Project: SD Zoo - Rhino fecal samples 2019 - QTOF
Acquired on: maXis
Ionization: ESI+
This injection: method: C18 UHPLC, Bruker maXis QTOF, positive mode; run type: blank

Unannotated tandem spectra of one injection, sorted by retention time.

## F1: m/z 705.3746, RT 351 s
> 50 %: 705.3822 | 10–50 %: 181.0848	437.1920 | ≤ 10 %: 123.0431	343.1756	329.1618	137.0946	211.0929	195.0982	139.0760	309.1704	197.0782	438.1961	291.1539	311.1478	253.0733	277.1476	193.0791

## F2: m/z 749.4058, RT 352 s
> 50 %: 749.4090 | 10–50 %: 123.0416 | ≤ 10 %: 437.1965	137.0563	164.0807	747.4083	181.0829	193.0871	209.0827	123.0806	305.2127	97.0633	283.0858

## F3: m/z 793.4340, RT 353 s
> 50 %: 793.4372 | ≤ 10 %: 437.1960	123.0378	137.0561	197.0773	237.1045	251.1237	163.0716	413.1797	181.0835	213.0415

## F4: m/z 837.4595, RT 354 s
> 50 %: 837.4614 | ≤ 10 %: 437.1885	197.0765	237.1044	835.4410	267.1171	195.0996	517.2678

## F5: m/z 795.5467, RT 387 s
> 50 %: 795.5444 | ≤ 10 %: 123.0416	255.1225	417.2151	269.1375	115.0760	195.1002	251.1048	295.1548	167.1052	267.1201	211.0928

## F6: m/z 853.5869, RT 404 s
> 50 %: 853.5881 | ≤ 10 %: 237.1079	137.0603	193.0818	851.5161	251.1276	239.0594	255.1186	97.0694	237.1435	345.1487	223.0981	197.0784

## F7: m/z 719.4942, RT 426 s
> 50 %: 719.4908 | ≤ 10 %: 123.0412	123.0833	195.0997	197.0797	181.0857	211.0952	311.1439	137.0555	329.1618	341.1527	411.1949	397.1882	165.0530	253.1071	267.1224	295.1499	716.4515	429.2237	237.1073	99.0461	269.1309

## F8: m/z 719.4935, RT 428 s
> 50 %: 719.4934 | ≤ 10 %: 197.0787	123.0413	181.0867	209.0787	195.1000	385.1829	341.1583	139.0077	255.1259	283.1150	196.0715	327.1381	271.1141	183.0619	179.0673	349.1608	267.1162	589.3105	177.0902	420.2153	179.1133	677.4490	137.0590	139.0782	353.1999	547.2860	309.1707	365.1639	123.0808	181.1204	382.1518

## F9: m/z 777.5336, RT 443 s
> 50 %: 777.5344 | ≤ 10 %: 123.0409	211.0939	255.1256	197.0804	253.1039	221.1143	113.0631	239.0867	235.1286	415.1971	355.1807	337.1674	237.1034	195.0972	399.2051	201.0435	311.1448	121.0629	323.1399	325.1590	269.1352	297.1099	97.0656	477.2198

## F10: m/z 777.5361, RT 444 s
> 50 %: 777.5347 | ≤ 10 %: 123.0417	197.0786	329.1606	181.0853	137.0598	251.1278	255.1190	211.0929	163.0742	193.0846	327.1360	237.1105	271.1186	401.2146	295.1527	207.0984	415.2419	223.0958	291.1611	436.2341	775.3753	353.1500	311.1163	339.1442	183.0673	437.2529	341.1535	209.0763	400.2093	101.0674	265.1361	289.1503	343.1201	449.2490	470.2855

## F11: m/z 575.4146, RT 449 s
> 50 %: 575.4155 | 10–50 %: 123.0428 | ≤ 10 %: 181.0808	197.0751	137.0581	329.1555	327.1427	237.1123	123.0792	179.1051	211.0895	194.0875	251.0895	193.0836	255.1269	121.0621	169.0854	209.0790	311.1465	573.3253	517.3915	97.0632	183.0644	239.1236	151.0713	277.1781	283.1240	339.1362	99.0480	295.1541	114.0641	224.1006	221.1140	321.1752	222.1153	313.1584

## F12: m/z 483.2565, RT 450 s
> 50 %: 123.0417	223.0968	237.1121	295.1504	123.0792	193.0829	177.0922	293.1268 | 10–50 %: 195.1007	163.0719	235.1269	293.1689	481.3053	483.2546	165.0513	137.0582	179.0653	295.1247	307.1487	353.1938	481.2419	251.0822	221.1153	181.0838	279.1203	353.1606	279.1495	159.1192	209.0788

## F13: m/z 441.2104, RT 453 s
> 50 %: 123.0414	237.1079	255.1232	439.2281 | 10–50 %: 121.0634	209.0803	181.0834	223.0960	137.0602	139.0768	237.1505	251.0907	211.0928	163.0770	123.0824	195.0984	249.1054	311.1409	267.1184	261.1328	293.1733	153.0517	197.0796	135.0796

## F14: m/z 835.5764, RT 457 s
> 50 %: 835.5754 | ≤ 10 %: 123.0409	183.0645	255.1185	181.0862	211.0940	195.0981	439.2279	137.0586	165.0513	153.0508	193.0857	179.0685	253.1010	197.0793	351.1740	267.1193	269.1360	139.0790	369.1820	459.2352	325.1601	448.2232	465.2475	327.1411	401.1800	495.2354	403.1887	239.0922	239.1232	329.1599	101.0589	179.1065	425.2710	833.6060	335.1854

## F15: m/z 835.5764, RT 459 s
> 50 %: 835.5759 | ≤ 10 %: 123.0434	211.0953	399.2023	137.0583	255.1192	197.0798	237.1070	181.0829	221.1167	139.0732	459.2234	385.1844	533.3140	311.1505	163.0750	165.0504	343.1747	349.2072	415.1981	477.2238	443.2267	267.1239	281.1355	225.0789	212.1037	305.1279	515.2363	138.0641	489.2219

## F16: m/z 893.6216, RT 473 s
> 50 %: 893.6216 | ≤ 10 %: 123.0415	211.0937	209.0785	255.1212	269.1313	197.0784	137.0562	311.1502	295.1468	138.0647	293.1393	253.1447	251.1253	181.0840	180.0762	281.1021	267.1244	237.1115	329.1547	403.2033	443.2109	379.1735	385.1824	407.1965	195.0977	327.1846	531.2324	357.1454

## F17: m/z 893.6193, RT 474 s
> 50 %: 893.6168 | ≤ 10 %: 255.1192	137.0587	181.0850	123.0427	269.1321	209.0789	441.2053	277.1828	461.2381	295.1564	197.0787	455.2291	211.0920	209.1123	501.2743	279.1610	459.2323	237.1091	381.1849	125.1006	365.1980	513.2813	459.2020	271.1161	345.1228	383.2032	531.2758	195.0967	293.1691	427.2314

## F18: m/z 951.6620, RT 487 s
> 50 %: 951.6618 | ≤ 10 %: 197.0774	237.1103	397.1830	515.2478	193.0836	269.1425	329.1548	137.0584	195.1013	367.1764	255.1236	211.0981	253.1427	445.2092	165.0953	355.1726	209.0807	437.2107	267.1245	179.0679	399.1905	499.2357	947.5768	221.1169	471.2153	565.2894	351.1804	381.1916

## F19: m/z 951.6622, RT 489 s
> 50 %: 951.6621 | ≤ 10 %: 459.2179	137.0576	123.0404	211.0927	181.0844	197.0780	164.0814	517.2672	221.1181	195.1026	237.1137	327.1777	209.0807	279.1575	383.2043	255.1198	253.1348	539.2815	223.0928	337.1664	473.2352	341.1618	251.1227	475.2082	425.1759	453.1814	193.0832	949.5389	457.2575

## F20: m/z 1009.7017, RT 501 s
> 50 %: 1009.7053 | ≤ 10 %: 223.0901	499.2469	209.0814	329.1688	195.1033	211.0930	517.2717	255.1133	533.2625	137.0552	1006.5439	291.1175	197.0772	441.2531

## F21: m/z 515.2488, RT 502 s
> 50 %: 123.0413	237.1105	181.0820	197.0771	209.0773	183.0612	179.0682	195.0992 | 10–50 %: 223.0940	255.1193	137.0565	251.1271	177.0871	193.0825	513.2665	139.0725	271.1148	327.1768	211.0964	297.1314	513.3217	459.3471	239.0891	125.0585	495.3158	123.0803	221.1144	253.1026	237.1462	325.1659	385.1821	313.1789	207.0992	137.0954	153.0535	196.1024

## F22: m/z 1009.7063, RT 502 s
> 50 %: 1009.7054 | ≤ 10 %: 197.0792	237.1077	195.1027	459.2195	181.0834	267.1254	255.1227	153.0534	251.1278	343.1706	371.1711	329.1595	475.2276	237.1499	307.1918	1007.5629	132.9832	137.0576	499.2513	986.5428

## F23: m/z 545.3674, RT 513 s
> 50 %: 545.3672 | ≤ 10 %: 123.0402	197.0805	543.4018	237.1093	179.1033	255.1200	487.3763	487.4122	251.1282	137.0573	267.1235	235.1282	195.1017	211.0929	193.0862	221.1122	283.1173	489.4131	253.1469	182.0850	183.0970	263.1297	268.1328	524.3503	341.1600	181.0853	183.0634	196.1086	209.0734	309.1283	543.3086	179.0680	488.4103	101.0603	165.0529

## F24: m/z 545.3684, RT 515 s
> 50 %: 545.3663 | 10–50 %: 123.0418 | ≤ 10 %: 195.0975	209.0778	197.0785	181.0859	179.1059	543.4067	137.0591	193.0852	309.1286	153.0522	221.1135	267.1234	211.0949	165.0530	269.1367	255.1222	329.1599	283.1176	293.1768	415.1899	543.3170	183.0630	115.0817	311.1426	251.1316	341.1649	487.4145	279.1201	313.1659	135.0787	135.1149	261.1774	501.3565	137.0964

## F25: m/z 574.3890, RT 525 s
> 50 %: 574.3882 | 10–50 %: 181.0836	123.0420 | ≤ 10 %: 137.0583	255.1241	313.1615	311.1484	237.1106	253.1390	329.1550	197.0767	369.1899	295.1529	177.0899	195.0982	267.1176	281.1378	211.0925	269.1376	193.0852	296.1557	183.0634	121.0641	223.0958	209.1183	357.1545	209.0760	165.0527	326.1678	572.4290	251.1220	283.1141	309.1293	256.1235	553.3692	113.0608

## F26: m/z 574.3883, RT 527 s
> 50 %: 574.3879 | 10–50 %: 123.0419	237.1088	181.0841	195.0996 | ≤ 10 %: 137.0578	329.1559	255.1222	251.1257	197.0784	311.1506	165.0542	235.1337	253.1049	223.0869	267.1227	239.0882	295.1505	179.0688	253.1427	309.1699	271.1176	181.0517	97.0643	330.1596	313.1654	179.1059	209.1165	313.1250	153.0556	165.0912	517.3802	571.4307	169.0475	193.0852	137.0985

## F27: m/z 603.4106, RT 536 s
> 50 %: 603.4095 | 10–50 %: 123.0422	181.0837 | ≤ 10 %: 137.0568	255.1206	197.0783	601.4719	329.1619	235.1332	209.0810	195.0991	193.0832	223.0900	295.1476	121.0624	239.1243	269.1360	237.1065	177.0874	293.1356	179.0713	251.1261	313.1616	341.1576	311.1495	271.1177	239.0875	265.1079	279.1630	582.9022	283.1185	601.2842	221.1123	253.1427	297.1678	327.1464

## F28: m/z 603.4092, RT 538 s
> 50 %: 603.4084 | 10–50 %: 123.0425	601.4774	181.0840 | ≤ 10 %: 137.0577	197.0797	271.1164	193.0818	195.0977	255.1183	295.1489	179.0666	223.0933	295.1181	313.1641	283.1168	139.0774	265.1062	211.0936	543.4042	329.1577	209.0797	183.0635	137.0979	327.1386	253.1428	297.1701	545.4548	311.1429	115.0727	351.1772	341.1648	124.0924	601.2898	253.1087	235.1290

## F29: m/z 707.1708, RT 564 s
> 50 %: 707.1705 | 10–50 %: 181.0838	237.1103	123.0431	137.0589	329.1594	209.0782	255.1180	705.3764	403.1894	197.0774	341.1632	267.1188	387.1946	211.0968	381.1904 | ≤ 10 %: 195.0985	269.1363	351.1794	337.1649	179.0683	399.1999	253.1038	353.1926	239.0899	295.1188	311.1508	251.1289	327.1689	705.5102	401.1728	293.1424	223.0939	237.1414	183.0637	369.1879

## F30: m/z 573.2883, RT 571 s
> 50 %: 123.0412	181.0824	571.4661 | 10–50 %: 295.1508	137.0576	329.1584	209.0792	197.0792	255.1185	237.1104	211.0932	313.1630	223.0948	195.0980	121.0639	311.1453	253.1387	163.0726	573.2830	179.1037	193.0831	183.0630	309.1628	571.3092	125.0208	295.1187	269.1391	383.2099	325.1631	237.1471	271.1147	165.0535	267.1172	179.0702	239.1256	293.1322

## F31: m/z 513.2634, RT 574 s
> 50 %: 123.0417	181.0828 | 10–50 %: 237.1103	137.0572	209.0791	267.1198	251.1235	197.0790	195.0995	193.0824	325.1604	513.2661	183.0637	235.1324	256.2636	179.0663	253.1027	255.1238	165.0533	323.1861	253.1433	163.0753	225.0727	511.2481	311.1486	351.1768	511.2913	283.2605	210.0823	295.1505	177.0893	251.0898	323.1479	238.1125	121.1002	383.2093

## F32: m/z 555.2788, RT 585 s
> 50 %: 123.0425	181.0846 | 10–50 %: 137.0562	237.1086	197.0783	195.0997	553.2906	193.0840	295.1499	209.0770	267.1216	223.0932	235.1286	293.1735	329.1607	165.0899	179.0680	251.1245	311.1443	179.1073	253.1026	351.1818	139.0742	255.1224	183.0655	177.0881	309.1359	307.1514	221.1179	309.1654	253.1380	265.0995	121.0612	205.0819	552.6353	369.1850

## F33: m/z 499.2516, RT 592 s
> 50 %: 123.0424	181.0839	237.1109	195.0990	295.1516 | 10–50 %: 137.0573	223.0945	255.1199	251.1281	183.0621	193.0830	499.2539	497.2700	197.0773	235.1297	309.1662	179.1045	179.0696	209.0757	239.0880	253.1050	497.2306	277.1404	121.0629	369.1880	221.1166	295.1160	239.1254	307.1522	325.1588	124.0469	293.1367	249.1453	367.1747	123.0805	125.0201

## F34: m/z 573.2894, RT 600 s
> 50 %: 123.0421	181.0829	197.0791	195.0988 | 10–50 %: 137.0571	255.1210	329.1574	311.1490	237.1109	295.1515	253.1026	253.1419	313.1618	209.0793	183.0611	193.0859	121.0630	325.1653	571.2982	223.0956	267.1206	269.1369	571.4780	239.0903	239.1279	235.1305	211.0938	327.1438	179.0665	381.1877	237.1496	383.1997	124.0447	163.0733	443.2278	323.1503

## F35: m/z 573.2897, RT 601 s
> 50 %: 123.0419	181.0836	197.0781	329.1576	195.1003	255.1210	137.0569 | 10–50 %: 237.1115	295.1519	211.0940	209.0806	311.1451	179.0668	269.1352	183.0620	571.4501	239.1265	573.2919	267.1187	193.0828	139.0717	223.0934	251.1246	221.1162	253.1380	327.1415	571.3026	235.1301	253.1061	313.1660	165.0534	311.1821	263.1328	571.2787	297.1344	369.1877

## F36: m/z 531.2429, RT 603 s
> 50 %: 123.0419	255.1204	529.4571 | 10–50 %: 137.0563	209.0783	181.0830	197.0798	179.0686	251.1270	183.0635	267.1208	195.0994	237.1094	223.0943	211.0951	529.2710	165.0516	179.1042	271.1169	269.1326	285.1297	177.0883	339.1767	138.0644	193.0843	207.0966	221.1168	253.1059	283.1116	329.1557	239.0895	256.1212	399.2059	403.1954	221.0780	473.3285

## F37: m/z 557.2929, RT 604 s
> 50 %: 123.0416	137.0576	181.0828	237.1107 | 10–50 %: 295.1518	197.0786	209.0765	255.1198	193.0838	195.1014	313.1587	311.1472	223.0965	253.1037	253.1409	179.0665	251.1277	267.1201	179.1055	211.0913	557.2896	283.1140	239.0928	269.1372	555.3072	555.2839	183.0625	138.0632	139.0739	239.1243	221.1178	425.2168	235.1326	125.0201	383.2100	207.1008

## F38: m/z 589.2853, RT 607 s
> 50 %: 123.0420	329.1542	137.0575	181.0828	197.0789	255.1208 | 10–50 %: 195.0994	237.1119	587.4561	209.0791	587.5494	587.5088	311.1481	193.0827	183.0632	237.1509	327.1400	295.1524	267.1180	589.2834	239.1239	297.1306	253.1058	313.1608	211.0958	221.1125	179.1042	235.1300	223.0940	330.1595	281.1339	253.1423	291.1563	279.1531	309.1708	351.1816

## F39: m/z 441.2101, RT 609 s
> 50 %: 123.0419	237.1099	181.0840 | 10–50 %: 121.0618	137.0569	255.1197	193.0842	183.0629	251.1246	197.0779	209.0780	179.0677	235.1314	439.2324	267.1190	237.1445	441.2137	311.1488	239.0872	179.1028	223.0941	309.1317	177.0878	163.0740	123.0811	195.1014	165.0534	251.0902	313.1619	138.0641	211.0943	277.1418	293.1353	253.1075	295.1525	221.1155

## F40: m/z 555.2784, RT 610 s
> 50 %: 123.0426	237.1099	181.0831	195.0992	197.0779 | 10–50 %: 295.1555	137.0578	223.0934	255.1196	209.0779	311.1465	251.1257	309.1636	267.1175	121.0637	239.0881	211.0942	553.2960	235.1325	193.0809	163.0735	177.0892	293.1324	253.1038	253.1438	309.1299	179.0666	269.1395	279.1206	425.2154	555.2764	325.1624	183.0629	165.0522	265.1049	283.1143
